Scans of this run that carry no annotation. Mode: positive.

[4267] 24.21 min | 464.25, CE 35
248.97 100
419.08 34
231.06 33
347.19 19
365.14 19
383.16 15
261.27 15
446.85 11
429.19 11
321.21 10

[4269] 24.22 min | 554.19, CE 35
537.01 100
501.02 62
313.15 55
355.26 42
483.08 26
331.12 26
536.33 15
518.96 12
397.28 11
179.15 5

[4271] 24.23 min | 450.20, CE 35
415.16 100
432.97 43
414.55 19
397.01 18
432.11 12
405.20 10
379.14 7
167.18 4
249.11 4

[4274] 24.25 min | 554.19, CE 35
536.94 100
501.09 61
313.07 50
355.17 42
483.06 27
331.10 25
397.21 13
518.95 9
179.11 5
379.13 4

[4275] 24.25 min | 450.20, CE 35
415.19 100
432.80 48
397.27 30
414.47 18
248.96 13
379.14 11
405.29 10
396.62 9
167.18 5
369.07 5

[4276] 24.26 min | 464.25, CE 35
249.03 100
231.03 43
365.07 21
347.17 21
446.19 20
383.17 18
261.31 15
135.15 10
429.07 9
321.33 9

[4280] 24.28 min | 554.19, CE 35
537.02 100
501.20 52
313.05 52
355.19 45
483.10 30
331.10 27
397.30 14
536.27 14
500.55 14
519.03 12

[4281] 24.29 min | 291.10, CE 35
274.10 100
246.09 26
248.17 4
189.10 3

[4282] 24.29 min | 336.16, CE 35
291.27 100

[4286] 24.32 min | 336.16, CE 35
291.11 100

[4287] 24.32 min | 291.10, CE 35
274.13 100
246.17 25
248.11 5
189.12 4

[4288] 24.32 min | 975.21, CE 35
799.06 100
529.13 16
353.11 14
447.32 13
271.23 10
623.22 5

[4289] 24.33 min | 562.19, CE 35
314.20 100
386.21 27
177.12 13

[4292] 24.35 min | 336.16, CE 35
291.12 100

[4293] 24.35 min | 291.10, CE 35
274.17 100
246.15 25
248.19 4
189.21 3

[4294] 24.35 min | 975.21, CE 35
799.04 100
353.11 12
529.08 10
447.21 8
271.18 4

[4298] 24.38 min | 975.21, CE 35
799.05 100
529.08 17
447.25 15
353.22 14
798.39 10
271.21 6

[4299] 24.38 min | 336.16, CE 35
291.15 100

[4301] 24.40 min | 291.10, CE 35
274.10 100
246.22 24
248.21 5
189.18 3

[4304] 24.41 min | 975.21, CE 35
799.11 100
798.35 15
447.14 14
353.23 13
529.24 7
271.05 5
956.70 4

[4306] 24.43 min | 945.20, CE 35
769.15 100
271.25 17
323.14 14
498.99 13
768.39 9
447.08 8

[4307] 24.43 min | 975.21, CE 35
800.04 100
799.15 82
529.26 15
354.20 14
957.27 12
447.11 12
943.35 9
271.31 8
353.24 8
958.50 7

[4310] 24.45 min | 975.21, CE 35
799.11 100
353.04 19
529.10 14
447.08 10
957.33 4
942.01 4
930.53 4
271.17 3

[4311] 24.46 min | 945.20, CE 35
769.11 100
271.22 12
447.22 12
323.14 11
499.14 10
927.24 5

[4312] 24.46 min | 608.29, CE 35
175.19 100
590.26 73
441.26 48
589.25 40
345.17 24
495.31 23
360.22 19
576.22 18
561.31 14
492.45 14

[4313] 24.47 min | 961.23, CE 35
785.30 100
271.04 64
943.43 51
784.68 48
916.43 33
929.25 32
529.25 31
942.75 26
567.94 23
804.27 21

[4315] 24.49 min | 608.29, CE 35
591.30 100
573.20 27
175.23 22
436.28 18
441.16 13
452.27 8
341.05 5
345.15 5
589.30 5
454.21 4

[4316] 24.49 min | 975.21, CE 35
799.07 100
353.07 15
529.08 6
957.36 5
447.27 4
271.07 4
956.40 4

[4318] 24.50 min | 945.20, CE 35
769.18 100
271.26 14
447.20 12
499.05 10
323.17 9

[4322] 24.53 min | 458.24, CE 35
175.21 100
318.97 15
423.04 9
441.18 6
133.15 5
249.14 5
405.15 4
440.24 3

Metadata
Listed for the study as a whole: Medicago truncatula, blank sample
MS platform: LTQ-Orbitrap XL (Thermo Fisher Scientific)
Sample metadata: cultivar: Jemalong A17; tissue: shoot; treatment: Unlabeled; organism: Medicago truncatula
Data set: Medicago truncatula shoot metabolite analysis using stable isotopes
